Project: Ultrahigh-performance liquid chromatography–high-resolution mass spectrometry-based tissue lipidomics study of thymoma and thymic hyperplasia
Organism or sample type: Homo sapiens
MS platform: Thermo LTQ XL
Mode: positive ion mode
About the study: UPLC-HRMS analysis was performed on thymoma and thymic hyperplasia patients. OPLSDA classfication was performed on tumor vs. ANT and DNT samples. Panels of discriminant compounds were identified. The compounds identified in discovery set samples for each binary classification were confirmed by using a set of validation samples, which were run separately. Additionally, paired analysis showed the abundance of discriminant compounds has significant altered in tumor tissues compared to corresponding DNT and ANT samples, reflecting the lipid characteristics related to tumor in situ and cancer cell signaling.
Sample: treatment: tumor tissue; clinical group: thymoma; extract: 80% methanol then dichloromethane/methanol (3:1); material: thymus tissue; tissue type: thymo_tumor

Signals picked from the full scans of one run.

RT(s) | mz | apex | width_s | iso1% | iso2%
499 | 799.991 | 3.1e4 | 18 | - | -
499 | 760.888 | 3.0e4 | 20 | 108 | -
499 | 761.178 | 3.0e4 | 8 | - | -
499 | 761.007 | 2.9e4 | 17 | 78 | -
499 | 761.244 | 2.6e4 | 5 | - | -
499 | 763.030 | 2.6e4 | 21 | - | -
499 | 760.923 | 2.4e4 | 17 | 105 | -
499 | 760.244 | 2.4e4 | 9 | - | -
499 | 780.061 | 2.0e4 | 12 | - | -
499 | 199.996 | 1.9e4 | 10 | - | -
499 | 761.226 | 1.9e4 | 7 | - | -
499 | 315.528 | 1.8e4 | 8 | - | -
499 | 763.337 | 1.6e4 | 7 | - | -
500 | 199.999 | 5.3e4 | 9 | - | -
500 | 760.818 | 4.4e4 | 22 | - | -
500 | 760.868 | 4.3e4 | 23 | 65 | -
500 | 760.381 | 4.0e4 | 16 | 168 | -
500 | 760.284 | 2.5e4 | 15 | - | -
500 | 864.639 | 1.3e4 | 5 | - | -
500 | 684.556 | 1.2e4 | 7 | - | -
501 | 760.372 | 4.7e4 | 19 | 131 | -
501 | 760.782 | 4.6e4 | 16 | 54 | -
501 | 760.347 | 4.2e4 | 11 | 79 | -
501 | 760.897 | 4.1e4 | 11 | 79 | -
501 | 760.294 | 3.4e4 | 16 | 128 | -
501 | 760.161 | 3.3e4 | 7 | - | -
501 | 761.019 | 2.9e4 | 11 | 79 | -
501 | 760.952 | 2.7e4 | 14 | 62 | -
501 | 726.548 | 2.6e4 | 10 | - | -
501 | 760.932 | 2.1e4 | 10 | - | -
501 | 761.757 | 2.0e4 | 6 | 77 | -
501 | 761.314 | 1.9e4 | 6 | 119 | -
501 | 761.119 | 1.9e4 | 10 | - | -
501 | 169.132 | 1.7e4 | 7 | - | -
501 | 198.208 | 1.7e4 | 24 | - | -
501 | 876.551 | 1.6e4 | 12 | - | -
502 | 760.680 | 1.2e5 | 19 | 60 | -
502 | 760.502 | 1.1e5 | 13 | 54 | 13
502 | 761.680 | 5.0e4 | 15 | - | -
502 | 760.829 | 4.5e4 | 11 | 46 | -
502 | 760.387 | 4.4e4 | 21 | 151 | -
502 | 429.465 | 3.6e4 | 9 | - | -
502 | 761.354 | 2.5e4 | 14 | 169 | -
502 | 818.567 | 2.5e4 | 22 | 45 | -
502 | 241.576 | 1.8e4 | 7 | - | -
502 | 730.539 | 1.5e4 | 10 | - | -
502 | 822.624 | 1.2e4 | 8 | - | -
502 | 190.875 | 1.1e4 | 7 | - | -
503 | 810.503 | 5.5e4 | 11 | - | -
503 | 811.554 | 5.3e4 | 17 | 60 | -
503 | 810.704 | 4.8e4 | 14 | 50 | -
503 | 762.556 | 4.0e4 | 11 | - | -
503 | 760.404 | 3.6e4 | 16 | 50 | -
503 | 273.494 | 3.5e4 | 24 | - | -
503 | 761.370 | 2.7e4 | 12 | 154 | -
503 | 966.292 | 2.5e4 | 8 | - | -
503 | 797.085 | 1.6e4 | 5 | - | -
504 | 810.529 | 8.7e4 | 16 | - | -
504 | 198.128 | 8.0e4 | 7 | - | -
504 | 810.687 | 6.2e4 | 16 | 58 | -
504 | 760.434 | 4.6e4 | 10 | 85 | -
504 | 761.201 | 3.4e4 | 10 | 124 | -
504 | 760.980 | 3.1e4 | 13 | - | -
504 | 174.579 | 2.9e4 | 9 | - | -
504 | 761.093 | 2.5e4 | 10 | 63 | -
504 | 760.961 | 2.3e4 | 9 | - | -
504 | 810.387 | 2.3e4 | 9 | 206 | -
504 | 770.621 | 1.9e4 | 13 | - | -
504 | 761.268 | 1.9e4 | 6 | - | -
504 | 810.817 | 1.9e4 | 9 | - | -
504 | 196.371 | 1.7e4 | 14 | - | -
504 | 811.464 | 1.4e4 | 6 | - | -
504 | 813.289 | 1.2e4 | 9 | - | -
505 | 760.701 | 9.3e4 | 18 | 45 | -
505 | 810.494 | 5.5e4 | 10 | 46 | -
505 | 810.477 | 4.2e4 | 16 | - | -
505 | 832.581 | 3.3e4 | 25 | - | -
505 | 706.574 | 3.2e4 | 17 | - | -
505 | 762.726 | 1.6e4 | 8 | - | -
505 | 196.383 | 1.5e4 | 10 | - | -
505 | 772.076 | 1.5e4 | 9 | - | -
505 | 811.565 | 1.1e5 | 11 | - | -
505 | 196.252 | 3.6e4 | 12 | - | -
505 | 760.302 | 3.3e4 | 13 | 57 | -
505 | 760.278 | 2.6e4 | 19 | - | -
505 | 810.348 | 2.0e4 | 9 | - | -
505 | 810.288 | 1.9e4 | 3 | 138 | -
505 | 760.210 | 1.6e4 | 4 | - | -
506 | 760.481 | 6.6e4 | 13 | - | -
506 | 202.653 | 6.0e4 | 17 | - | -
506 | 761.044 | 2.6e4 | 7 | - | -
506 | 174.467 | 2.5e4 | 13 | - | -
506 | 705.592 | 1.3e4 | 7 | - | -
507 | 202.904 | 2.7e4 | 19 | - | -
507 | 811.711 | 2.4e4 | 8 | - | -
507 | 848.556 | 2.0e4 | 18 | - | -
508 | 198.126 | 7.8e4 | 16 | - | -
508 | 814.610 | 7.1e4 | 10 | - | -
508 | 761.643 | 5.4e4 | 6 | - | -
508 | 810.513 | 4.9e4 | 19 | - | -
508 | 760.711 | 4.7e4 | 37 | - | -
508 | 811.663 | 4.5e4 | 4 | - | -
508 | 812.566 | 3.7e4 | 19 | - | -
508 | 810.337 | 2.7e4 | 12 | - | -
508 | 760.331 | 2.5e4 | 19 | - | -
508 | 811.729 | 2.3e4 | 7 | - | -
508 | 836.577 | 2.2e4 | 7 | - | -
508 | 634.540 | 2.0e4 | 21 | - | -
508 | 282.280 | 1.9e4 | 34 | - | -
509 | 839.624 | 6.0e4 | 11 | - | -
509 | 200.000 | 5.5e4 | 13 | - | -
509 | 810.440 | 2.9e4 | 12 | 96 | -
509 | 966.316 | 2.6e4 | 16 | - | -
509 | 760.849 | 2.4e4 | 9 | - | -
509 | 860.614 | 1.9e4 | 15 | - | -
510 | 738.543 | 8.3e4 | 11 | 46 | -
510 | 811.530 | 4.4e4 | 16 | - | -
510 | 783.637 | 4.1e4 | 8 | 47 | -
510 | 811.688 | 3.8e4 | 17 | - | -
510 | 732.591 | 3.4e4 | 5 | - | -
510 | 787.531 | 2.4e4 | 5 | - | -
511 | 810.674 | 7.6e4 | 11 | - | -
511 | 198.130 | 7.4e4 | 4 | - | -
511 | 740.523 | 2.8e4 | 25 | - | -
511 | 241.582 | 2.2e4 | 16 | - | -
511 | 797.085 | 1.5e4 | 5 | - | -
511 | 932.620 | 1.1e5 | 10 | 61 | 23
511 | 810.654 | 7.3e4 | 6 | - | -
511 | 810.713 | 4.7e4 | 4 | - | -
511 | 618.444 | 2.1e4 | 16 | - | -
511 | 889.650 | 2.1e4 | 22 | - | -
511 | 190.878 | 1.3e4 | 25 | - | -
512 | 786.728 | 3.1e4 | 6 | - | -
512 | 786.512 | 3.1e4 | 8 | - | -
512 | 754.535 | 2.9e4 | 7 | - | -
512 | 199.993 | 1.9e4 | 7 | - | -
512 | 198.211 | 1.5e4 | 7 | - | -
512 | 876.553 | 1.4e4 | 5 | - | -
513 | 746.570 | 6.3e4 | 14 | 49 | -
513 | 802.572 | 4.2e4 | 9 | - | -
513 | 429.476 | 3.3e4 | 16 | - | -
513 | 663.453 | 2.1e4 | 10 | - | -
513 | 183.896 | 1.7e4 | 24 | - | -
513 | 779.559 | 1.7e4 | 16 | - | -
514 | 782.605 | 8.0e4 | 12 | 46 | -
514 | 200.002 | 5.0e4 | 14 | - | -
514 | 813.545 | 4.7e4 | 32 | - | -
514 | 734.522 | 4.3e4 | 17 | - | -
514 | 520.508 | 4.1e4 | 14 | 44 | -
514 | 762.563 | 3.6e4 | 19 | - | -
514 | 811.518 | 2.2e4 | 17 | - | -
514 | 736.606 | 2.0e4 | 8 | - | -
514 | 786.431 | 1.2e4 | 6 | - | -
515 | 198.128 | 6.7e4 | 11 | - | -
515 | 760.849 | 2.1e4 | 14 | - | -
515 | 767.576 | 1.9e4 | 27 | - | -
515 | 880.590 | 1.8e4 | 34 | - | -
516 | 888.646 | 3.2e4 | 19 | - | -
516 | 803.576 | 2.9e4 | 11 | - | -
516 | 772.524 | 2.1e4 | 12 | - | -
516 | 900.594 | 1.6e4 | 9 | - | -
516 | 705.593 | 1.5e4 | 7 | - | -
516 | 198.047 | 1.4e4 | 9 | - | -
516 | 734.761 | 1.3e4 | 9 | - | -
516 | 844.535 | 1.1e4 | 20 | - | -
517 | 734.615 | 8.1e4 | 14 | - | -
517 | 818.603 | 4.6e4 | 10 | 43 | -
517 | 540.525 | 3.2e4 | 13 | - | -
517 | 734.488 | 3.1e4 | 10 | - | -
517 | 735.511 | 3.0e4 | 16 | - | -
517 | 761.398 | 2.1e4 | 9 | - | -
517 | 238.144 | 2.0e4 | 24 | - | -
517 | 761.422 | 1.6e4 | 8 | - | -
517 | 846.634 | 1.6e4 | 11 | - | -
517 | 736.546 | 1.3e4 | 6 | - | -
518 | 810.558 | 8.8e4 | 5 | - | -
518 | 734.634 | 7.2e4 | 14 | 51 | -
518 | 734.512 | 6.0e4 | 24 | 42 | -
518 | 734.703 | 2.8e4 | 9 | - | -
518 | 734.442 | 2.3e4 | 8 | - | -
518 | 760.350 | 1.9e4 | 14 | - | -
518 | 872.652 | 1.7e4 | 7 | - | -
518 | 797.589 | 1.3e4 | 8 | - | -
518 | 906.606 | 8.4e4 | 21 | 69 | -
518 | 760.726 | 4.2e4 | 11 | - | -
518 | 734.666 | 3.2e4 | 17 | - | -
518 | 734.467 | 2.7e4 | 7 | - | -
518 | 720.554 | 2.1e4 | 16 | - | -
518 | 760.317 | 1.4e4 | 10 | - | -
519 | 734.506 | 5.7e4 | 13 | - | -
519 | 734.645 | 4.6e4 | 9 | - | -
519 | 734.492 | 3.2e4 | 8 | - | -
519 | 812.650 | 3.1e4 | 11 | - | -
519 | 701.531 | 2.3e4 | 18 | - | -
519 | 761.404 | 1.6e4 | 13 | - | -
519 | 799.544 | 1.5e4 | 15 | - | -
519 | 716.523 | 1.4e4 | 20 | - | -
519 | 429.405 | 1.1e4 | 4 | - | -
520 | 760.702 | 7.1e4 | 13 | 37 | -
520 | 735.548 | 6.3e4 | 11 | - | -
520 | 761.537 | 5.2e4 | 16 | - | -
520 | 734.680 | 3.8e4 | 6 | - | -
520 | 734.469 | 3.8e4 | 6 | - | -
520 | 734.458 | 2.4e4 | 5 | - | -
520 | 763.027 | 1.5e4 | 23 | - | -
520 | 198.208 | 1.3e4 | 7 | - | -
520 | 780.590 | 1.2e4 | 15 | - | -
520 | 304.300 | 1.1e4 | 9 | - | -
521 | 863.633 | 8.8e4 | 24 | 37 | -
521 | 760.688 | 5.0e4 | 16 | 46 | -
521 | 734.657 | 3.5e4 | 9 | - | -
521 | 761.674 | 2.8e4 | 20 | - | -
521 | 760.241 | 1.4e4 | 8 | - | -
522 | 200.005 | 3.3e4 | 4 | - | -
522 | 761.492 | 3.3e4 | 17 | - | -
522 | 735.619 | 3.0e4 | 11 | - | -
523 | 761.521 | 5.2e4 | 19 | - | -
523 | 787.524 | 3.4e4 | 15 | - | -
523 | 811.673 | 2.1e4 | 12 | - | -
523 | 876.553 | 1.9e4 | 8 | - | -
524 | 786.544 | 7.5e4 | 4 | 41 | 80
524 | 763.613 | 3.1e4 | 8 | - | -
524 | 760.825 | 2.3e4 | 11 | - | -
524 | 760.837 | 2.1e4 | 18 | - | -
524 | 733.612 | 2.0e4 | 21 | - | -
524 | 757.556 | 1.7e4 | 31 | - | -
524 | 760.922 | 1.4e4 | 13 | 141 | -
524 | 734.418 | 1.3e4 | 14 | - | -
525 | 786.464 | 3.6e4 | 18 | - | -
525 | 760.893 | 2.0e4 | 16 | - | -
525 | 734.449 | 1.9e4 | 10 | - | -
525 | 786.861 | 1.6e4 | 10 | - | -
525 | 171.911 | 1.3e4 | 12 | - | -
525 | 760.462 | 3.4e4 | 10 | - | -
525 | 812.657 | 2.5e4 | 26 | - | -
525 | 750.565 | 2.1e4 | 8 | - | -
525 | 762.535 | 1.9e4 | 6 | - | -
526 | 760.641 | 8.8e4 | 10 | - | -
526 | 786.520 | 6.8e4 | 21 | - | -
526 | 199.998 | 4.9e4 | 7 | - | -
526 | 786.429 | 3.4e4 | 16 | 74 | -
526 | 788.681 | 1.8e4 | 10 | - | -
526 | 812.670 | 1.5e4 | 7 | - | -
526 | 854.573 | 1.4e4 | 9 | - | -
526 | 193.488 | 1.3e4 | 16 | - | -
527 | 786.714 | 5.6e4 | 19 | 56 | -
527 | 760.309 | 2.2e4 | 11 | 84 | -
527 | 761.447 | 1.7e4 | 16 | - | -
527 | 786.844 | 1.5e4 | 10 | - | -
528 | 734.624 | 3.7e4 | 12 | - | -
528 | 786.402 | 2.6e4 | 17 | 136 | -
528 | 786.354 | 2.4e4 | 6 | 84 | -
528 | 786.380 | 2.1e4 | 18 | - | -
528 | 760.376 | 1.8e4 | 8 | 98 | -
528 | 171.800 | 1.8e4 | 14 | - | -
528 | 778.564 | 1.5e4 | 23 | - | -
529 | 760.641 | 1.0e5 | 10 | - | -
529 | 196.653 | 6.5e4 | 22 | - | -
529 | 787.661 | 6.5e4 | 14 | 29 | -
529 | 429.465 | 3.3e4 | 10 | - | -
529 | 196.904 | 3.2e4 | 19 | - | -
529 | 812.561 | 2.4e4 | 18 | - | -
529 | 193.360 | 2.3e4 | 17 | - | -
529 | 811.534 | 2.2e4 | 13 | - | -
529 | 618.428 | 1.9e4 | 10 | - | -
529 | 198.051 | 1.7e4 | 35 | - | -
529 | 315.527 | 1.6e4 | 10 | - | -
529 | 283.548 | 1.4e4 | 26 | - | -
530 | 824.554 | 2.7e4 | 16 | - | -
530 | 786.365 | 1.9e4 | 19 | - | -
530 | 797.590 | 1.7e4 | 8 | 56 | -
530 | 771.577 | 1.6e4 | 5 | - | -
530 | 792.515 | 1.5e4 | 32 | - | -
530 | 870.550 | 1.2e4 | 5 | - | -
530 | 793.048 | 1.2e4 | 7 | - | -
531 | 761.560 | 1.0e5 | 10 | - | -
531 | 198.131 | 7.3e4 | 19 | - | -
531 | 762.628 | 2.9e4 | 11 | - | -
531 | 692.523 | 2.5e4 | 6 | - | -
531 | 786.286 | 2.3e4 | 9 | - | -
531 | 786.340 | 2.0e4 | 12 | 104 | -
531 | 789.168 | 1.6e4 | 16 | - | -
531 | 787.316 | 1.6e4 | 7 | - | -
531 | 196.778 | 1.4e4 | 17 | - | -
531 | 786.932 | 1.4e4 | 7 | - | -
531 | 174.691 | 1.2e4 | 10 | - | -
532 | 786.705 | 6.9e4 | 15 | - | -
532 | 786.696 | 6.4e4 | 15 | 43 | -
532 | 809.587 | 6.2e4 | 41 | - | -
532 | 789.627 | 5.2e4 | 15 | - | -
532 | 813.598 | 5.1e4 | 16 | - | -
532 | 811.572 | 4.6e4 | 10 | - | -
532 | 786.757 | 3.6e4 | 17 | - | -
532 | 786.921 | 2.5e4 | 10 | - | -
532 | 787.782 | 2.2e4 | 10 | - | -
532 | 811.683 | 2.1e4 | 14 | - | -
532 | 786.299 | 2.0e4 | 7 | 116 | -
532 | 810.503 | 1.9e4 | 17 | - | -
532 | 734.490 | 1.8e4 | 7 | - | -
532 | 786.324 | 1.6e4 | 8 | 148 | -
532 | 833.585 | 1.5e4 | 13 | - | -
532 | 844.537 | 1.4e4 | 7 | - | -
532 | 902.569 | 1.1e4 | 17 | - | -
532 | 786.686 | 6.6e4 | 15 | 42 | -
532 | 200.000 | 5.7e4 | 9 | - | -
532 | 756.555 | 3.9e4 | 17 | - | -
532 | 786.480 | 3.8e4 | 11 | - | -
532 | 787.506 | 3.1e4 | 12 | - | -
532 | 836.637 | 3.0e4 | 22 | - | -
532 | 760.760 | 2.5e4 | 11 | - | -
532 | 524.625 | 1.2e4 | 6 | - | -
533 | 786.673 | 1.1e5 | 12 | 32 | -
533 | 760.502 | 4.5e4 | 16 | - | -
533 | 786.455 | 3.2e4 | 18 | 49 | -
533 | 825.617 | 2.2e4 | 15 | - | -
533 | 735.543 | 2.1e4 | 6 | - | -
534 | 787.644 | 7.7e4 | 17 | 26 | -
534 | 809.651 | 4.9e4 | 16 | - | -
534 | 787.702 | 3.4e4 | 11 | - | -
534 | 760.448 | 2.9e4 | 13 | - | -
534 | 810.685 | 2.8e4 | 9 | - | -
534 | 762.552 | 1.5e4 | 10 | - | -
534 | 786.875 | 1.4e4 | 9 | - | -
535 | 810.644 | 6.6e4 | 10 | 48 | -
535 | 728.604 | 6.1e4 | 11 | 46 | -
535 | 540.534 | 5.1e4 | 13 | 43 | -
535 | 734.608 | 4.5e4 | 10 | - | -
535 | 658.541 | 4.0e4 | 11 | - | -
535 | 429.453 | 3.2e4 | 17 | - | -
535 | 810.493 | 2.3e4 | 4 | - | -
535 | 966.264 | 2.2e4 | 17 | - | -
535 | 760.741 | 2.0e4 | 12 | - | -
535 | 762.629 | 2.0e4 | 7 | - | -
535 | 762.561 | 1.8e4 | 8 | - | -
535 | 733.613 | 1.5e4 | 17 | - | -
536 | 786.555 | 9.8e4 | 6 | - | -
536 | 787.571 | 9.0e4 | 7 | - | -
536 | 788.555 | 3.0e4 | 15 | - | -
536 | 787.488 | 2.2e4 | 13 | - | -
536 | 811.662 | 2.0e4 | 26 | - | -
536 | 761.482 | 1.9e4 | 7 | - | -
537 | 786.521 | 4.2e4 | 5 | - | -
537 | 824.614 | 4.1e4 | 18 | - | -
537 | 760.505 | 3.8e4 | 9 | - | -
537 | 798.540 | 1.7e4 | 15 | - | -
537 | 783.640 | 1.5e4 | 4 | - | -
537 | 810.437 | 1.5e4 | 8 | - | -
538 | 660.556 | 3.9e4 | 8 | 40 | -
538 | 764.558 | 3.6e4 | 13 | 59 | -
538 | 786.759 | 3.0e4 | 5 | - | -
538 | 810.514 | 2.0e4 | 18 | - | -
538 | 618.411 | 1.7e4 | 17 | - | -
538 | 659.543 | 1.3e4 | 10 | - | -
539 | 760.652 | 7.0e4 | 6 | - | -
539 | 706.575 | 2.1e4 | 12 | - | -
539 | 577.507 | 1.5e4 | 11 | - | -
539 | 315.518 | 1.3e4 | 6 | - | -
539 | 810.717 | 1.7e4 | 8 | - | -
539 | 890.652 | 1.6e4 | 30 | - | -
539 | 761.674 | 1.2e4 | 13 | - | -
540 | 810.569 | 7.7e4 | 19 | 40 | -
540 | 810.644 | 7.2e4 | 5 | 53 | -
540 | 787.574 | 7.0e4 | 10 | - | -
540 | 769.596 | 5.4e4 | 6 | - | -
540 | 734.635 | 2.1e4 | 6 | - | -
540 | 241.569 | 1.7e4 | 17 | - | -
540 | 799.603 | 1.4e4 | 22 | - | -
540 | 767.579 | 1.3e4 | 5 | - | -
541 | 760.680 | 2.8e4 | 18 | - | -
541 | 719.560 | 1.6e4 | 7 | - | -
541 | 847.638 | 1.2e4 | 9 | - | -
542 | 198.132 | 5.9e4 | 18 | - | -
542 | 783.635 | 1.5e4 | 6 | - | -
543 | 813.598 | 3.7e4 | 4 | - | -
543 | 768.446 | 2.4e4 | 12 | - | -
543 | 786.488 | 2.4e4 | 5 | - | -
543 | 577.495 | 2.0e4 | 24 | - | -
543 | 577.481 | 1.7e4 | 18 | - | -
543 | 884.522 | 1.5e4 | 22 | - | -
543 | 710.571 | 1.5e4 | 18 | - | -
543 | 315.516 | 1.3e4 | 4 | - | -
543 | 250.956 | 1.2e4 | 14 | - | -
544 | 768.661 | 3.6e4 | 12 | - | -
544 | 768.455 | 3.3e4 | 12 | - | -
544 | 627.523 | 3.0e4 | 11 | - | -
544 | 634.540 | 1.6e4 | 27 | - | -
544 | 821.586 | 1.5e4 | 11 | - | -
544 | 524.803 | 1.2e4 | 5 | - | -
545 | 769.524 | 6.3e4 | 11 | 27 | -
545 | 734.550 | 4.3e4 | 23 | - | -
545 | 768.649 | 3.1e4 | 11 | - | -
545 | 684.555 | 2.6e4 | 11 | 56 | -
545 | 768.438 | 2.6e4 | 11 | - | -
545 | 628.517 | 2.4e4 | 12 | - | -
545 | 768.670 | 2.3e4 | 16 | - | -
545 | 761.640 | 2.0e4 | 17 | - | -
545 | 732.591 | 1.7e4 | 24 | - | -
546 | 846.635 | 1.5e4 | 32 | - | -
547 | 798.626 | 6.6e4 | 18 | 27 | -
547 | 199.997 | 4.1e4 | 8 | - | -
